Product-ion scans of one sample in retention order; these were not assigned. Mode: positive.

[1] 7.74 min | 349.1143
    123.0774|100%
    124.0794|6%
    349.1149|70%

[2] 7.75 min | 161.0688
    93.0380|61%
    103.0544|89%
    106.0533|32%
    107.0649|47%
    108.0471|34%
    115.0520|94%
    118.0515|100%
    122.0569|41%
    130.0601|91%
    134.0560|30%
    161.0701|44%

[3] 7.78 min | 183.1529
    91.0545|18%
    97.0257|15%
    103.0401|19%
    104.0427|13%
    105.0279|100%
    109.0013|15%
    109.0976|16%
    110.0964|16%
    111.0566|19%
    113.0533|21%
    114.0511|18%
    115.0560|80%
    118.0759|12%
    120.0587|49%
    132.0488|15%
    135.9289|9%
    138.1230|11%
    139.1218|12%
    140.1005|19%
    146.0515|20%
    155.0653|18%
    168.0699|10%

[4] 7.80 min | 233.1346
    91.0473|52%
    94.0576|34%
    95.0152|30%
    103.0467|87%
    104.0547|65%
    105.0365|38%
    107.0648|62%
    114.0324|48%
    115.0530|66%
    116.0572|51%
    117.0580|100%
    120.0386|30%
    123.0392|30%
    130.0711|88%
    132.0451|40%
    141.0602|32%
    156.0612|28%
    184.0806|30%
    186.0890|32%
    189.0658|39%
    190.1082|30%
    204.1199|28%

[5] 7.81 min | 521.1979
    130.0639|15%
    135.0985|11%
    267.0814|19%
    285.0984|22%
    292.1086|11%
    300.1404|14%
    308.0961|19%
    309.1073|12%
    311.0739|49%
    312.1278|36%
    328.0938|13%
    329.0780|100%
    330.0864|27%
    352.1055|32%
    387.1171|12%
    400.1562|14%
    475.1884|19%
    493.2179|60%
    494.1954|23%
    516.2131|16%
    519.1927|15%
    521.2043|23%

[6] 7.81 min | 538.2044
    264.0598|16%
    267.0733|17%
    305.0814|13%
    310.0594|64%
    311.0739|14%
    328.0747|38%
    329.0753|16%
    346.0822|22%
    347.0789|12%
    351.0983|13%
    366.1239|22%
    367.1418|13%
    380.1267|13%
    431.1432|12%
    436.1490|17%
    474.2019|45%
    475.1957|17%
    492.2047|17%
    510.2148|38%
    518.1824|13%
    536.2189|28%
    538.2079|100%

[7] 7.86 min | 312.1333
    95.0531|38%
    103.0526|9%
    105.0649|8%
    106.0638|12%
    106.9967|15%
    111.0498|23%
    115.0628|9%
    116.0529|8%
    117.0645|9%
    120.0438|19%
    123.0875|10%
    130.0652|22%
    134.0599|16%
    135.0669|33%
    148.0417|10%
    158.0556|9%
    163.0633|9%
    266.1143|12%
    284.1466|10%
    294.1192|15%
    296.1209|8%
    312.1353|100%

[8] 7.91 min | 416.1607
    91.0500|6%
    98.0552|7%
    101.0198|7%
    114.1091|7%
    130.0641|30%
    158.0602|20%
    268.1223|8%
    269.1138|8%
    270.1097|11%
    271.1311|10%
    272.0926|5%
    274.0858|7%
    279.0994|5%
    286.1282|8%
    297.0891|8%
    351.1448|5%
    355.1233|6%
    398.1558|10%
    399.1814|7%
    400.1502|8%
    414.1596|18%
    416.1641|100%

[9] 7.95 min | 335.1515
    105.0274|1%
    109.0469|1%
    110.0655|1%
    123.0691|1%
    130.0642|6%
    131.0690|2%
    138.0636|1%
    153.0865|1%
    154.0716|1%
    156.0707|1%
    158.0572|3%
    181.0892|2%
    266.0889|1%
    284.0839|1%
    298.1169|2%
    301.1213|1%
    304.0985|1%
    315.1644|1%
    316.1286|2%
    317.1343|2%
    333.1254|13%
    335.1501|100%

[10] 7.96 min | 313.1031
    94.0637|6%
    95.0570|39%
    96.0610|32%
    105.0630|8%
    106.9992|31%
    109.0718|7%
    111.0421|100%
    123.0976|7%
    128.0447|6%
    130.0632|11%
    143.0735|7%
    266.1634|6%
    267.0262|7%
    268.1084|23%
    278.1064|10%
    283.1113|7%
    293.0467|8%
    294.1122|7%
    296.1420|15%
    297.1518|9%
    311.1448|18%
    313.1071|56%

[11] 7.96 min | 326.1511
    111.0496|7%
    120.0389|6%
    121.0692|8%
    130.0586|9%
    134.0571|12%
    144.0639|11%
    147.0536|5%
    152.0298|6%
    160.0852|7%
    249.1021|11%
    263.1093|6%
    266.1301|62%
    267.1245|11%
    268.1275|9%
    282.0726|5%
    306.1127|5%
    307.1247|9%
    308.1478|11%
    309.1415|6%
    310.1272|9%
    324.1458|32%
    326.1519|100%

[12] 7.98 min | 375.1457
    94.0650|1%
    106.9938|2%
    107.0620|4%
    110.0602|2%
    122.0680|13%
    123.0668|2%
    124.0801|2%
    130.0643|7%
    136.0906|2%
    158.0613|3%
    265.1002|2%
    267.1003|3%
    285.0979|2%
    286.1339|2%
    315.1065|3%
    338.1151|2%
    355.2413|1%
    357.1476|3%
    358.1290|2%
    359.1486|2%
    373.1441|6%
    375.1493|100%

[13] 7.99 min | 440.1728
    122.0705|20%
    123.0715|25%
    124.0832|6%
    130.0611|6%
    251.1546|6%
    265.1143|72%
    266.1092|7%
    267.1243|8%
    272.0948|5%
    281.1287|7%
    282.1258|6%
    286.1238|5%
    294.1251|5%
    299.1031|6%
    305.1286|7%
    312.1627|6%
    323.1196|11%
    379.0966|5%
    421.1564|7%
    422.1641|11%
    438.2072|41%
    440.1770|100%

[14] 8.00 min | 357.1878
    95.0630|4%
    107.0141|4%
    108.0442|3%
    122.0712|7%
    123.0727|5%
    130.0627|13%
    137.0643|3%
    249.1043|3%
    264.1025|5%
    280.0980|10%
    283.0950|3%
    295.1232|3%
    307.0678|3%
    310.1489|4%
    311.1259|3%
    325.1618|3%
    327.1842|11%
    339.1545|3%
    340.1343|5%
    341.1431|4%
    355.1916|11%
    357.1855|100%

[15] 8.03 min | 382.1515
    91.0462|6%
    103.0550|4%
    108.0493|4%
    110.0720|4%
    111.0422|8%
    119.0361|16%
    121.0729|5%
    123.0829|5%
    130.0663|18%
    136.0605|74%
    158.0619|8%
    295.1236|4%
    310.1539|4%
    314.0902|4%
    335.1822|4%
    344.1208|4%
    362.1246|5%
    363.1274|6%
    364.1474|19%
    365.1370|12%
    380.1408|14%
    382.1530|100%

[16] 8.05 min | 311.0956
    91.0477|6%
    103.0505|2%
    107.0590|3%
    108.0559|3%
    111.0378|7%
    123.0798|5%
    129.0511|3%
    130.0626|14%
    131.0676|3%
    134.0685|16%
    135.0671|3%
    166.0541|3%
    265.0801|3%
    278.0456|4%
    281.0768|11%
    282.0824|4%
    283.0927|2%
    284.0870|3%
    293.0732|29%
    294.0790|9%
    309.1425|9%
    311.0972|100%

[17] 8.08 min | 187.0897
    89.0313|11%
    92.0438|23%
    102.0296|21%
    103.0499|12%
    104.0462|41%
    104.0994|14%
    105.0474|12%
    107.0597|14%
    111.0409|13%
    114.0273|15%
    115.0503|40%
    116.0476|100%
    117.0583|32%
    130.0537|35%
    131.0741|13%
    132.0515|22%
    134.0630|19%
    137.0369|15%
    141.0510|15%
    143.0664|16%
    144.0768|27%
    146.1182|13%

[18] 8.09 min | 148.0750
    105.0316|27%
    115.0496|48%
    117.0638|50%
    118.0618|35%
    130.0585|100%

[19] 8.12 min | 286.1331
    91.0478|3%
    104.0481|5%
    116.0566|3%
    117.0537|4%
    118.0644|4%
    130.0608|4%
    131.0553|2%
    134.0569|3%
    143.0685|12%
    145.0713|2%
    154.0650|4%
    156.0762|2%
    157.0765|4%
    257.1377|3%
    260.1158|2%
    267.1101|45%
    268.1107|15%
    269.1025|7%
    270.0800|3%
    271.0753|3%
    284.1441|2%
    286.1316|100%

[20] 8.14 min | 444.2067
    91.0512|1%
    98.0939|1%
    107.0667|1%
    110.0704|1%
    122.0697|21%
    123.0766|3%
    130.0638|2%
    286.1324|2%
    293.1258|1%
    295.1514|1%
    299.1142|2%
    300.1133|1%
    319.1374|1%
    323.1418|1%
    338.1337|1%
    426.1973|2%
    429.2014|1%
    442.1732|3%
    442.2917|1%
    444.2052|100%

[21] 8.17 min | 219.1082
    91.0490|59%
    92.0496|14%
    95.0491|10%
    102.0403|18%
    103.0518|34%
    104.0494|13%
    105.0367|38%
    108.0413|8%
    115.0515|100%
    116.0618|16%
    117.0651|45%
    118.0621|11%
    119.0507|6%
    127.0518|7%
    128.0576|54%
    129.0708|23%
    130.0657|6%
    131.0671|10%
    133.0824|8%
    145.0603|9%
    155.0638|10%
    183.0777|6%

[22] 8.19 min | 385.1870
    103.0544|1%
    108.0498|1%
    110.0625|2%
    120.0705|1%
    122.0701|7%
    123.0749|5%
    124.0836|1%
    130.0652|1%
    137.0854|1%
    150.0894|1%
    165.0824|1%
    355.1765|16%
    356.1791|4%
    357.2487|1%
    367.1697|1%
    368.1363|1%
    369.1893|7%
    370.1931|1%
    383.1730|2%
    385.1866|100%

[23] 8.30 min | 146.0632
    98.0065|42%
    113.0310|57%
    120.0362|35%
    127.0407|100%

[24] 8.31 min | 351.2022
    107.0481|1%
    114.0814|1%
    120.0469|1%
    122.0661|7%
    123.0742|4%
    267.0790|2%
    285.1483|1%
    291.1121|2%
    308.0931|2%
    311.0619|2%
    316.1162|1%
    317.0901|2%
    319.1856|1%
    321.1945|17%
    322.0624|1%
    322.1978|3%
    329.0779|7%
    332.1354|2%
    333.1348|2%
    335.1490|2%
    349.1371|5%
    351.2007|100%

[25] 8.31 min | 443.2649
    122.0670|43%
    130.0599|28%
    146.0594|19%
    158.0643|20%
    233.1313|20%
    267.0826|20%
    274.1553|56%
    275.1485|21%
    284.1133|34%
    286.1344|34%
    287.1285|23%
    299.1134|22%
    307.1084|21%
    329.1096|22%
    351.1834|20%
    399.1537|22%
    412.1373|20%
    424.2059|32%
    426.1470|21%
    426.3059|29%
    428.1496|25%
    441.1798|100%

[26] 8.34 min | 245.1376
    91.0495|8%
    97.0427|3%
    98.0544|28%
    103.0520|63%
    104.0550|8%
    105.0688|6%
    106.0639|4%
    112.0310|4%
    120.0795|100%
    121.0855|13%
    125.0664|5%
    126.0705|3%
    131.0465|6%
    137.0709|5%
    153.0690|7%
    154.0743|17%
    155.0751|3%

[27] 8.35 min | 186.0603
    97.0095|6%
    98.0058|7%
    99.0298|5%
    102.0402|4%
    112.0207|86%
    113.0258|100%
    126.0356|9%
    127.0344|3%
    140.0476|3%
    144.0448|36%

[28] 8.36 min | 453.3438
    98.0591|3%
    100.1092|13%
    101.1110|1%
    103.0541|2%
    105.0678|1%
    111.0462|2%
    112.0713|1%
    114.0892|2%
    120.0780|19%
    125.0710|1%
    126.0779|1%
    131.0490|1%
    138.1247|1%
    154.0741|8%
    172.1114|1%
    245.1303|4%
    326.2742|1%
    336.2292|3%
    435.3311|25%
    436.3354|5%
    451.1958|1%
    453.3416|100%

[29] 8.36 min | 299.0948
    89.0320|3%
    95.0514|3%
    116.0476|23%
    117.0546|2%
    122.0689|4%
    123.0773|64%
    144.0459|26%
    145.0487|5%
    156.0609|20%
    158.0602|2%
    281.1004|2%
    282.1200|4%
    283.1055|5%
    297.1578|5%
    299.0945|100%

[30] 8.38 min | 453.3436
    98.0575|1%
    100.1085|14%
    101.1092|1%
    103.0518|1%
    105.0711|1%
    111.0441|2%
    114.0922|1%
    120.0796|11%
    126.0813|1%
    138.1272|1%
    154.0743|4%
    245.1276|3%
    326.2803|1%
    336.2251|2%
    435.3292|23%
    436.3343|4%
    437.3333|1%
    451.1852|1%
    453.3430|100%

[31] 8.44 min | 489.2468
    98.0562|11%
    103.0523|7%
    105.0685|4%
    112.0275|4%
    120.0792|100%
    121.0819|9%
    125.0698|5%
    131.0473|4%
    148.0747|3%
    153.0645|3%
    154.0734|46%
    172.1112|4%
    245.1291|8%
    246.1317|4%

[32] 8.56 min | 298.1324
    93.0482|16%
    103.0527|17%
    115.0492|14%
    116.0496|30%
    117.0560|20%
    118.0557|15%
    119.1062|12%
    123.0780|100%
    132.0508|13%
    145.0774|21%
    155.0565|13%
    175.0807|13%
    247.0768|13%
    268.1099|16%
    278.0433|13%
    279.1088|29%
    280.1081|23%
    281.1247|48%
    282.1206|60%
    283.1235|13%
    296.1522|43%
    298.1327|57%

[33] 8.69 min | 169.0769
    93.0382|10%
    95.0582|16%
    97.0776|9%
    102.0316|9%
    104.0570|21%
    105.0396|9%
    107.0600|14%
    108.0407|100%
    109.0836|25%
    113.0541|15%
    114.9437|4%
    115.0537|85%
    116.0740|18%
    121.0318|16%
    123.0844|10%
    126.0467|9%
    132.0620|9%
    133.0750|11%
    134.0784|10%
    137.1060|11%
    139.0865|6%
    150.1068|12%

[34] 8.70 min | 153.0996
    95.0564|100%
    96.0451|12%
    97.0312|31%
    98.0586|8%
    99.0448|6%
    104.0473|3%
    106.0638|8%
    108.0858|10%
    109.0811|8%
    111.0495|7%
    123.0518|34%
    124.0570|29%
    125.0618|9%
    134.0047|5%
    135.0893|8%

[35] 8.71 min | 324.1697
    91.0505|19%
    92.0451|9%
    96.0751|17%
    103.0517|11%
    105.0623|9%
    106.0614|10%
    118.0608|11%
    129.0560|17%
    130.0652|100%
    158.0553|29%
    265.1175|9%
    272.1055|10%
    280.1022|9%
    284.1306|14%
    284.2492|9%
    288.1125|18%
    305.0901|10%
    306.1385|12%
    307.1075|28%
    308.1337|17%
    322.1694|26%
    324.1658|49%

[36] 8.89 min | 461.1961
    130.0633|4%
    156.0820|8%
    269.0996|3%
    270.1007|29%
    271.1043|10%
    284.1192|13%
    285.1257|100%
    286.1281|16%
    287.1302|4%
    459.1898|5%
    461.1941|28%

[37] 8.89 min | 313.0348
    91.0514|26%
    97.0320|17%
    103.0505|17%
    106.9968|100%
    107.0466|91%
    108.0017|9%
    108.0472|15%
    109.0725|14%
    113.0306|12%
    114.0479|9%
    119.0588|9%
    120.0795|24%
    125.0632|11%
    127.0315|9%
    130.0634|12%
    136.0729|8%
    251.0341|7%
    283.1426|23%
    284.1412|8%
    296.1176|8%
    311.0377|74%
    313.0355|41%

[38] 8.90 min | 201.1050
    91.0535|35%
    95.0202|27%
    95.0938|45%
    98.0988|60%
    102.0538|39%
    103.0592|52%
    104.0437|28%
    107.0596|39%
    108.9235|15%
    109.0754|34%
    110.0869|34%
    113.0381|17%
    114.0295|100%
    118.0613|57%
    119.0584|39%
    123.1206|37%
    127.0189|38%
    129.0595|29%
    130.0793|38%
    131.0559|34%
    132.9646|11%
    158.1099|36%

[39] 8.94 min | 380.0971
    95.0566|5%
    96.0716|3%
    106.9934|7%
    107.0575|2%
    118.0311|7%
    123.0863|9%
    130.0653|6%
    155.0685|2%
    265.1108|3%
    295.0512|5%
    301.1263|8%
    311.1945|3%
    320.0939|4%
    322.0811|4%
    334.1880|3%
    347.2077|2%
    349.1266|3%
    360.1015|3%
    361.1589|5%
    364.1504|3%
    378.1515|17%
    380.1010|100%

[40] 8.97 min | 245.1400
    91.0498|5%
    98.0556|33%
    103.0522|55%
    104.0567|5%
    105.0669|4%
    112.0247|4%
    120.0794|100%
    121.0829|9%
    125.0695|4%
    137.0705|4%
    153.0667|6%
    154.0739|12%

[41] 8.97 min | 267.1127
    94.0566|50%
    95.9981|21%
    102.0454|38%
    103.0543|43%
    105.0314|21%
    107.0670|25%
    108.0421|54%
    115.0623|37%
    117.0518|36%
    120.0735|30%
    129.0666|19%
    130.0656|80%
    135.0492|21%
    137.1031|40%
    139.0492|19%
    144.0808|22%
    160.0658|20%
    182.0613|20%
    252.1068|32%
    254.1403|24%
    265.0959|100%
    267.1118|84%

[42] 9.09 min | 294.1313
    97.0238|9%
    118.0351|20%
    119.0605|17%
    120.0464|47%
    122.0899|9%
    130.0665|91%
    131.0669|18%
    145.0249|9%
    146.0779|14%
    160.0836|44%
    169.0855|8%
    175.0436|8%
    265.1013|12%
    272.0893|13%
    274.1370|9%
    275.1089|14%
    276.1294|11%
    277.1061|35%
    278.0919|9%
    278.1957|9%
    292.1251|14%
    294.1296|100%

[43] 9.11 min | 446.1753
    139.0863|1%
    316.1095|1%
    428.1591|2%
    429.2372|1%
    444.3005|4%
    446.1738|100%

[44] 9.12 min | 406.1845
    95.0139|17%
    105.0615|20%
    107.0452|21%
    116.0606|15%
    130.0631|51%
    132.0765|14%
    181.0797|17%
    255.0987|17%
    256.0971|21%
    257.1138|20%
    284.1180|25%
    287.1087|16%
    291.1155|25%
    339.1196|16%
    342.1158|19%
    343.1633|15%
    354.1549|15%
    357.1830|15%
    376.1389|100%
    387.1292|23%
    388.1537|22%
    404.1761|55%

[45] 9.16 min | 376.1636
    107.0460|6%
    109.0738|6%
    123.0883|2%
    125.0688|2%
    130.0633|7%
    137.0693|17%
    138.0757|2%
    257.1019|4%
    260.0752|2%
    274.1079|4%
    282.0933|3%
    300.0942|3%
    315.1104|2%
    317.0985|2%
    334.1453|3%
    348.1665|8%
    349.1681|3%
    359.1217|4%
    360.1176|31%
    361.1165|5%
    374.1472|2%
    376.1636|100%

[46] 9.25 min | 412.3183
    98.0914|6%
    121.0717|3%
    130.0578|5%
    264.1359|3%
    270.1192|3%
    282.0884|3%
    284.1371|3%
    286.1216|3%
    300.1341|3%
    304.1550|3%
    311.1501|3%
    322.1114|3%
    324.1387|3%
    329.0664|3%
    351.1743|3%
    369.1396|3%
    380.2956|3%
    382.1274|3%
    394.1586|4%
    410.1537|4%
    410.2954|7%
    412.3163|100%

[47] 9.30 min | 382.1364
    103.0505|28%
    105.0662|24%
    111.0367|16%
    117.0582|19%
    122.0768|19%
    124.0660|18%
    128.0429|14%
    130.0663|29%
    143.0397|14%
    145.8815|14%
    265.1237|19%
    272.0906|18%
    290.0690|14%
    294.1386|17%
    298.1010|24%
    316.0977|23%
    356.0875|14%
    363.1358|30%
    363.2871|15%
    364.1858|28%
    365.1467|23%
    380.1506|100%

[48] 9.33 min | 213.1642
    89.0325|19%
    91.0506|19%
    95.0575|35%
    96.0153|18%
    100.0688|77%
    101.9987|19%
    105.0626|36%
    107.0603|26%
    110.0951|31%
    113.0333|27%
    114.0839|91%
    115.0548|82%
    116.0573|37%
    121.0784|19%
    122.0858|35%
    123.0983|23%
    127.0873|23%
    132.0835|19%
    135.0705|18%
    140.0453|19%
    140.1399|100%
    168.1513|18%

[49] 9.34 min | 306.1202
    92.0502|45%
    93.0507|49%
    103.0501|47%
    105.0787|70%
    106.9896|44%
    111.0347|46%
    121.0669|45%
    130.0457|69%
    143.1077|59%
    160.0800|46%
    260.0655|46%
    261.0990|84%
    276.1646|75%
    277.1773|51%
    278.1293|78%
    287.1264|100%
    288.1018|89%
    289.0282|71%
    289.1227|100%
    290.1208|51%
    296.1169|88%
    304.1611|51%

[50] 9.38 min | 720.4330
    98.0913|2%
    130.0668|2%
    269.1081|2%
    284.1320|4%
    328.1180|1%
    391.1284|1%
    412.3135|2%
    423.1674|2%
    435.1357|1%
    436.1565|2%
    437.1479|1%
    438.1607|1%
    439.1584|2%
    441.1860|7%
    442.1680|1%
    574.3703|1%
    704.4229|6%
    705.4700|1%
    717.4058|4%
    718.2839|2%
    718.3947|2%
    720.4316|100%

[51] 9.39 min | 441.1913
    103.0528|14%
    130.0623|74%
    132.0717|9%
    260.2381|20%
    266.1379|11%
    268.0964|10%
    269.1105|45%
    270.1132|11%
    284.1402|99%
    285.1364|38%
    286.1240|20%
    288.0772|11%
    289.1078|9%
    303.1216|10%
    307.1184|12%
    312.1182|13%
    423.1826|100%
    424.1844|23%
    425.1950|18%
    426.3069|12%
    439.1771|36%
    441.1852|66%

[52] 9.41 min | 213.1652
    91.0502|8%
    97.0316|6%
    98.0865|5%
    100.0732|31%
    105.0687|5%
    107.0570|5%
    108.0760|6%
    112.0751|7%
    113.0291|12%
    114.0944|52%
    115.0575|10%
    117.0539|5%
    118.0619|8%
    123.1147|5%
    126.0835|5%
    128.0566|6%
    129.0683|8%
    130.0594|7%
    140.1429|100%
    141.1496|9%
    168.1301|16%
    185.1695|7%

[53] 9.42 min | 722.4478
    98.0918|2%
    130.0633|4%
    269.1053|3%
    284.1345|5%
    412.3207|2%
    414.3444|2%
    423.1807|4%
    424.1870|1%
    439.1560|1%
    441.1827|13%
    442.1919|3%
    442.2948|2%
    704.4291|4%
    705.4340|3%
    720.4312|40%
    722.4465|100%

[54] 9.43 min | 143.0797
    80.1286|8%
    95.9982|26%
    112.0157|26%
    112.2732|11%
    113.0239|100%
    113.2090|17%

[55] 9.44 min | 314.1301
    91.0518|20%
    92.0546|6%
    103.0546|7%
    105.0720|7%
    109.0728|7%
    118.0662|6%
    130.0625|64%
    132.0431|11%
    145.0750|8%
    158.0558|6%
    266.0900|6%
    268.1248|7%
    270.1527|31%
    271.1089|15%
    283.0744|16%
    288.1729|12%
    295.1049|6%
    296.1270|18%
    297.1377|8%
    298.1525|100%
    312.0373|6%
    312.1466|10%

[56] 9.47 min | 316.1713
    91.0486|11%
    95.0574|6%
    103.0516|15%
    104.0459|7%
    106.0636|6%
    108.0397|7%
    110.0595|5%
    114.0418|5%
    115.0524|6%
    130.0662|34%
    132.0450|19%
    157.0690|5%
    270.1565|24%
    271.1155|14%
    272.0981|11%
    273.1041|5%
    282.1107|5%
    288.1720|18%
    298.1516|100%
    299.1464|23%
    300.1500|7%
    314.1305|12%

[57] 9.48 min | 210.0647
    91.0467|21%
    96.0412|20%
    98.0588|32%
    103.0497|21%
    104.0509|18%
    105.0357|60%
    106.0598|48%
    107.0529|21%
    108.0796|21%
    109.0793|25%
    114.0933|27%
    115.0532|100%
    116.0596|17%
    120.0481|17%
    121.0671|41%
    127.0864|21%
    128.0609|60%
    129.0652|40%
    134.0576|32%
    138.1248|20%
    140.0397|22%
    155.0531|22%

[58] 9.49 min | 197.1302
    91.0487|97%
    95.0803|38%
    97.0245|91%
    98.0518|49%
    99.0540|62%
    103.0499|88%
    107.0574|81%
    108.0509|79%
    109.0626|38%
    113.9627|38%
    115.0550|47%
    118.0587|38%
    123.1118|75%
    124.1117|66%
    125.0639|37%
    126.0563|100%
    130.0629|38%
    135.0883|35%
    148.0944|36%
    151.0326|32%
    153.0626|32%
    164.0575|33%

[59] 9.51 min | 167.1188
    95.0574|38%
    96.0600|11%
    97.0714|39%
    111.0531|8%
    118.0270|3%
    124.0622|18%
    125.0685|100%

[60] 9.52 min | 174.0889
    91.0454|30%
    102.0425|50%
    104.0511|23%
    104.8966|8%
    111.0291|27%
    112.0136|7%
    113.0157|19%
    115.0502|100%
    115.9283|8%
    116.0469|40%
    117.0528|34%
    118.0569|32%
    126.9678|6%
    129.0593|19%
    130.0589|97%
    143.0739|19%
    144.0750|25%
    155.0519|13%

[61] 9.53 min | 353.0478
    106.9962|18%
    107.0606|4%
    116.0457|4%
    123.0788|5%
    139.0307|4%
    274.0761|6%
    275.0936|3%
    281.1125|3%
    283.0731|4%
    291.1151|9%
    293.0442|41%
    294.0525|13%
    295.0360|3%
    298.1282|4%
    308.1302|4%
    309.1378|4%
    320.0792|3%
    333.1405|6%
    334.1260|7%
    337.1353|4%
    351.1615|12%
    353.0460|100%

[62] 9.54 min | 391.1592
    97.9998|16%
    100.0706|10%
    106.0668|10%
    108.0623|16%
    118.0634|17%
    120.0500|19%
    123.0720|10%
    126.0408|23%
    127.0394|12%
    130.0635|100%
    132.0789|18%
    144.0697|14%
    148.0346|10%
    158.0578|16%
    160.0673|18%
    283.1207|22%
    311.1455|10%
    312.1653|10%
    314.0975|15%
    329.1684|13%
    344.1732|13%
    389.1691|33%

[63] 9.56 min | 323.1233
    91.0502|2%
    95.0546|5%
    96.0644|3%
    97.0731|3%
    103.0511|5%
    107.0488|9%
    108.0486|2%
    109.0753|16%
    110.0846|11%
    111.0837|1%
    120.0585|3%
    121.0634|16%
    122.0695|2%
    123.0899|3%
    124.1031|1%
    128.0368|1%
    130.0724|1%
    263.1208|8%
    307.1095|1%
    308.1138|2%
    321.1581|3%
    323.1237|100%

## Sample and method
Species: Bacteria (unidentified marine isolate)
Mass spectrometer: micrOTOF-Q II
Preparation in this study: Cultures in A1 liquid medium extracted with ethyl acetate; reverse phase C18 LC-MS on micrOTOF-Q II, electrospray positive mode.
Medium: A1 liquid medium
Method: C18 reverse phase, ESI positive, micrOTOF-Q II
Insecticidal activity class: C
Extract: ethyl acetate
Material: bacterial culture extract
Project: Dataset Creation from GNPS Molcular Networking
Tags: Marine, Bacteria
MassIVE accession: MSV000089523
